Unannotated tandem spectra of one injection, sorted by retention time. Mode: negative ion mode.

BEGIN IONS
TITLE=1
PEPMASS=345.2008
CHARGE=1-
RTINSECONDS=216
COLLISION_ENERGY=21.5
147.0554 7
162.0244 6
163.0325 46
283.2179 2
317.2057 26
345.2007 100
END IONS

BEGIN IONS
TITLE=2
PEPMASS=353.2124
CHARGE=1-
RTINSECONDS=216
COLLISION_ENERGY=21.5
177.0918 1
353.2125 100
END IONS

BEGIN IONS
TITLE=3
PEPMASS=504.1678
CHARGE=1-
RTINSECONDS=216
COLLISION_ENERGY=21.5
56.0169 1
56.0198 6
70.9639 2
70.9682 1
78.8764 1
150.0015 1
163.0325 1
165.9792 1
177.0915 2
274.0982 1
307.2647 6
314.0688 2
504.1676 100
END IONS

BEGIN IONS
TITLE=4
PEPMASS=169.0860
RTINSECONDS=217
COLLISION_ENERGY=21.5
69.0452 100
71.0486 7
72.8866 4
83.0489 4
97.0646 8
100.9806 4
123.0797 4
125.0594 6
125.0959 97
134.8932 15
169.0861 37
END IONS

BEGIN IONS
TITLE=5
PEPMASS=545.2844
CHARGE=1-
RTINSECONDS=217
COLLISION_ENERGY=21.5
163.0325 100
499.2419 3
545.2798 16
END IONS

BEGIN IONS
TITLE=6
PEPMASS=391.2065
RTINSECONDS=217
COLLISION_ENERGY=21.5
297.2338 20
307.7279 17
345.2015 100
END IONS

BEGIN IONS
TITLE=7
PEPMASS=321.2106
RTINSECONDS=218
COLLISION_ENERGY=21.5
69.9531 2
89.0051 1
134.0056 3
135.0092 2
179.9938 10
180.9971 10
181.9893 1
222.0048 17
223.0080 29
224.0001 3
278.0671 4
279.0709 25
280.0632 2
321.2106 100
END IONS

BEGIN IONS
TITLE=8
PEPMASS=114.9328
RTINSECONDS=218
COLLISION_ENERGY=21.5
68.9943 13
97.9300 11
99.9244 86
114.9328 100
END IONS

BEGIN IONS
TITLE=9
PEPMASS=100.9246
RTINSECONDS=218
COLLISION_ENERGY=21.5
99.9244 37
100.8983 1
100.9246 40
100.9321 100
101.0229 1
END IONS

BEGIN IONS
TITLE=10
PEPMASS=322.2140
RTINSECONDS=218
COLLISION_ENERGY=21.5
134.0059 5
136.0016 6
179.9939 4
181.9894 37
222.0048 4
223.0099 7
224.0003 100
280.0636 61
322.2138 47
END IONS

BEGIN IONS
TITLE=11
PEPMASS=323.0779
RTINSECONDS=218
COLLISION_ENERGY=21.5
69.0129 61
134.0056 3
173.8678 4
174.9550 8
181.9892 16
182.9928 16
224.0004 30
225.0037 54
280.0633 7
281.0674 38
305.2121 100
323.0778 48
END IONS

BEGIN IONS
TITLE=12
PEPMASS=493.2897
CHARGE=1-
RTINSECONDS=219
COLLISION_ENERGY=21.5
163.0325 100
493.2894 11
END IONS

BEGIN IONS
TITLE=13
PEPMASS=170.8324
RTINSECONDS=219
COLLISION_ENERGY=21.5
69.0781 21
71.0487 1
109.0641 1
127.0751 9
127.1115 1
136.8910 2
170.8323 100
END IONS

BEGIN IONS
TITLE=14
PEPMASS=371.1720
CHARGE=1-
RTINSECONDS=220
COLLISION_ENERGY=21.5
69.0671 33
277.2173 15
311.2052 100
371.1715 4
END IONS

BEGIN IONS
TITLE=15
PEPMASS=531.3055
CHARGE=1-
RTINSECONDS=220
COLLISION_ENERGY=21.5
163.0325 100
333.1610 14
531.3076 3
END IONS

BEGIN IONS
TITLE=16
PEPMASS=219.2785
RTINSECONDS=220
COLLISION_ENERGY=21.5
219.1306 1
219.1750 100
219.2105 1
219.2192 1
219.2802 1
END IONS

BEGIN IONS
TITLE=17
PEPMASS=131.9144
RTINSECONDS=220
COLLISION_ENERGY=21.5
99.9244 9
100.9321 6
115.9194 100
END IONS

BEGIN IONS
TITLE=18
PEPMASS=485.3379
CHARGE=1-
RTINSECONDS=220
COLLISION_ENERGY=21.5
53.9273 5
112.9844 5
163.0323 5
165.9780 14
196.0372 7
288.2927 95
337.2168 4
485.3387 100
END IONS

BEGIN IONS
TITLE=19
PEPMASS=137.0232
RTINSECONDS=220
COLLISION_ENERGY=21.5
93.0331 100
99.9246 7
108.0203 5
108.0649 6
137.0233 88
END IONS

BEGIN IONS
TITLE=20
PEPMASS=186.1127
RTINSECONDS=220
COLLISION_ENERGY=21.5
86.1109 3
94.9782 3
99.9244 3
103.9664 3
125.0958 67
127.8882 5
139.8881 4
141.9036 3
142.8968 5
143.0699 3
143.1062 4
158.8909 7
179.9603 4
186.1127 100
END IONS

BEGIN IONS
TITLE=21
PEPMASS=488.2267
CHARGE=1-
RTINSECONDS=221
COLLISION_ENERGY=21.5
150.0008 100
165.9781 5
390.1204 7
END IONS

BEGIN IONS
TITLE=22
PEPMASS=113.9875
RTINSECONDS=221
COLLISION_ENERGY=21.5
68.9943 100
69.9976 72
97.9299 36
113.9876 18
END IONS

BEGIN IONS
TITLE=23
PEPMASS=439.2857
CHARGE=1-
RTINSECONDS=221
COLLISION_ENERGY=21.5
61.9317 1
112.9843 2
122.9595 1
163.0327 1
325.0591 1
439.2855 100
END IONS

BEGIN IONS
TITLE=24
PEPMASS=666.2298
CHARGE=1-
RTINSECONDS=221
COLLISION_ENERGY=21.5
165.9781 100
499.2406 5
END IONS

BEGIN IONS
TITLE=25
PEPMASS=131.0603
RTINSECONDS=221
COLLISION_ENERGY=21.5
85.0644 6
87.0435 8
99.9243 13
113.0223 2
113.9249 31
131.0603 100
END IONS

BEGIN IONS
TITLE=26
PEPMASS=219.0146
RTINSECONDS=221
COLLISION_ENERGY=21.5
70.0517 100
END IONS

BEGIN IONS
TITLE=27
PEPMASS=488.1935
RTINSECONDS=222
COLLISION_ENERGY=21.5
150.0008 100
165.9780 8
390.1202 11
END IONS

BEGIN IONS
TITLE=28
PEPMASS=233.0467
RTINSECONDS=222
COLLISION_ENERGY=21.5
83.0490 2
159.0650 3
163.0325 2
188.9432 2
205.0433 2
233.0467 100
END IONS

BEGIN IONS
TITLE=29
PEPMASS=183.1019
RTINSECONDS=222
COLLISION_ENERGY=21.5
65.8901 4
68.9941 12
78.0536 5
112.9842 100
116.9271 16
125.8910 9
136.8931 5
137.8913 13
138.8689 46
139.0750 9
139.1117 83
139.8690 5
139.9066 13
155.1066 5
183.1016 25
END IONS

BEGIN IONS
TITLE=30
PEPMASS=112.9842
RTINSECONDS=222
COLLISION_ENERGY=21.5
68.9942 100
112.9842 11
END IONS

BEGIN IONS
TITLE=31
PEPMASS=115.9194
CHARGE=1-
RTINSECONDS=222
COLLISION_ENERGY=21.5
70.8949 2
99.9243 10
115.9194 100
END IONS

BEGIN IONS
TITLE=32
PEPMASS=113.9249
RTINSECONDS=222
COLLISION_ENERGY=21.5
68.9942 32
69.9976 30
97.9298 10
113.9249 100
END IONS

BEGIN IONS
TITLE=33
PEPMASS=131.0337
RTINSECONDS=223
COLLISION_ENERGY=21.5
57.9123 5
85.0646 15
87.0435 46
99.9243 44
113.9249 100
131.0338 22
END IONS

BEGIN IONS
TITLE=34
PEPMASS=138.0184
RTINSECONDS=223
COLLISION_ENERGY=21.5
61.7700 3
69.6301 3
69.7492 3
71.1746 10
71.1793 8
71.1826 6
75.8235 3
108.0203 7
138.0184 100
END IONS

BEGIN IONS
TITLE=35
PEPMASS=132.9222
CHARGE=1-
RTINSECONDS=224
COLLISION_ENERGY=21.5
100.9321 9
115.9194 100
116.9194 5
132.9222 21
END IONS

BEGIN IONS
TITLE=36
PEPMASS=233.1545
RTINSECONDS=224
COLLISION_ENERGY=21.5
188.9416 1
233.1544 100
END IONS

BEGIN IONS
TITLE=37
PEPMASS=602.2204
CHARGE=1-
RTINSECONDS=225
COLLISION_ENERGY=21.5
68.9943 10
70.9981 5
112.9842 76
115.0872 5
124.0732 5
150.0008 100
163.0323 10
207.8257 6
281.1836 5
453.3369 6
END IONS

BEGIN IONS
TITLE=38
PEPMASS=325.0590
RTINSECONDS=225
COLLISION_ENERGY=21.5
102.9712 2
161.0167 3
162.0245 27
163.0328 11
175.8664 3
207.2341 2
252.7715 2
307.2213 5
316.0955 2
322.8770 2
325.0587 100
END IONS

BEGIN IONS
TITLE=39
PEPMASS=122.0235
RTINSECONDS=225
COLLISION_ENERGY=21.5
94.0284 38
110.9360 6
122.0234 100
END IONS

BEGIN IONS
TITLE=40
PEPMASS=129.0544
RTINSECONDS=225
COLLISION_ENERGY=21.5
51.0687 23
84.9837 69
85.0279 91
87.1158 28
99.9242 100
101.0227 37
129.0546 61
END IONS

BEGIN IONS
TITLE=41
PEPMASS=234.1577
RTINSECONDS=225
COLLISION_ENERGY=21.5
165.8096 3
234.1578 100
END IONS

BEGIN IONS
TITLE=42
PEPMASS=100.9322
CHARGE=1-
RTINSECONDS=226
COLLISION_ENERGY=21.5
99.9243 29
100.9018 1
100.9246 31
100.9322 100
100.9659 1
END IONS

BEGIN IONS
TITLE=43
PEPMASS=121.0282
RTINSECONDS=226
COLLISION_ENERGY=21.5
71.0014 8
72.0365 1
88.0495 2
94.0284 2
121.0282 100
END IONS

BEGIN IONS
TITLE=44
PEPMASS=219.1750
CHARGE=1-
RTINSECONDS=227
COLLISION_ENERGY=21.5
70.9179 1
219.1750 100
END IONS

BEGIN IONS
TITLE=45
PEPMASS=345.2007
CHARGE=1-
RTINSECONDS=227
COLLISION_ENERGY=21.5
147.0553 7
162.0244 6
163.0325 48
283.2173 2
317.2057 29
345.2007 100
END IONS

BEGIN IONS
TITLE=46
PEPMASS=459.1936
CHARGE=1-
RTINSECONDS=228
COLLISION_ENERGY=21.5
68.9941 12
112.9842 100
163.0323 27
181.8996 6
224.2745 3
237.9628 5
279.9739 19
314.8985 5
320.0782 3
321.0800 6
370.9634 5
END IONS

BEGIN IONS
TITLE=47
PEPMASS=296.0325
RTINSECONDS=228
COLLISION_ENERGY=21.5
92.9958 2
103.0392 2
188.0673 2
195.1384 3
273.8589 2
277.2173 7
296.0323 100
END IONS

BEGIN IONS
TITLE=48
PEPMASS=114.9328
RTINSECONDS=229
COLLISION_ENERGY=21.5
68.9942 13
71.0486 4
97.9299 10
99.9243 76
114.9327 100
END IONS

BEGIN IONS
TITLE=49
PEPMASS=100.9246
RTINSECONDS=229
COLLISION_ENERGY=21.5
99.9243 35
100.9017 1
100.9246 37
100.9321 100
100.9664 1
END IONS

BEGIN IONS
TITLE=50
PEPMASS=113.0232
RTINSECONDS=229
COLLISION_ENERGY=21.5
68.9943 100
69.3232 3
END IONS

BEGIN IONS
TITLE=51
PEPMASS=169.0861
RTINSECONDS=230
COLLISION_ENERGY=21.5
71.0487 7
125.0958 100
169.0860 42
END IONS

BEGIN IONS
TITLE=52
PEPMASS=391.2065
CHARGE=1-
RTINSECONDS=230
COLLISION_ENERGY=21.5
52.7160 4
69.1104 100
80.3873 4
97.2694 4
233.6520 5
345.2003 19
348.2488 5
END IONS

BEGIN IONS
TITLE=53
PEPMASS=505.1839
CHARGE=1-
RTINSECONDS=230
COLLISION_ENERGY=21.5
100.9320 16
115.9192 51
116.8683 10
158.9743 92
163.0325 100
212.9780 13
308.2676 19
END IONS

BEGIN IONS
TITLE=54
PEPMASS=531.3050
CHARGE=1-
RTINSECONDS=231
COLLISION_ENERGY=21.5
163.0325 100
333.1599 6
531.3098 12
END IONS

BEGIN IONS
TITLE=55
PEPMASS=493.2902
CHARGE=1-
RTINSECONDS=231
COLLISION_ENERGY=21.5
69.0564 14
69.0607 4
163.0325 100
493.2908 9
END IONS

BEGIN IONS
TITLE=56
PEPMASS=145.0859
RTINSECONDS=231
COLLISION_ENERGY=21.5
99.9245 8
100.9322 80
101.9324 8
115.9194 100
116.9196 12
116.9273 5
END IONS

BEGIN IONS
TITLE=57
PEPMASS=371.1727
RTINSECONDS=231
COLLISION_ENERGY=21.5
94.8567 4
112.8749 4
163.0326 8
176.8123 5
195.1026 5
277.2177 27
311.2051 100
371.1752 8
END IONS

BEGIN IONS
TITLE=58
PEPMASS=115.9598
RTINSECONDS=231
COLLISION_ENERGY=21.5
70.4932 14
99.9243 100
115.9587 7
END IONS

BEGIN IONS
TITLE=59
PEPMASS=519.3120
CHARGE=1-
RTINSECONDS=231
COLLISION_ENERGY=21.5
51.9226 2
78.9314 2
158.9733 3
163.0322 11
407.2613 4
519.3123 100
END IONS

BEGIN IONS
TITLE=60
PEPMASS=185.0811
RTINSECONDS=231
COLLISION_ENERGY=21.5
52.9416 7
125.0961 20
140.8663 25
140.8987 37
141.0912 100
141.1013 14
156.8940 59
185.0813 68
END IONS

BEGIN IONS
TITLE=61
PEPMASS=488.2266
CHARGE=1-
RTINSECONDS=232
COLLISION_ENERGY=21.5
150.0009 100
END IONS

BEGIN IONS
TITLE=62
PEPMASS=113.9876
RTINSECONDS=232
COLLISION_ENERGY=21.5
68.9943 100
69.9976 81
97.9298 42
108.9221 3
113.9875 19
END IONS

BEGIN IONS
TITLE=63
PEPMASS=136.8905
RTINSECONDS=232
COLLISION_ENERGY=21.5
52.9282 1
93.0331 23
136.8905 100
END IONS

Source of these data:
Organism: Solanum lycopersicum
Instrument: Thermo Q Exactive Plus Orbitrap
Sample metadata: extract: isopropanol/chloroform/methanol lipid extraction; treatment: control (no waterlogging); strain: Moneymaker; method: C30 reversed phase, negative mode; material: roots; chromatography: Reversed phase; Thermo Accucore C30 (150 x 2.1mm,2.6um)
Dataset: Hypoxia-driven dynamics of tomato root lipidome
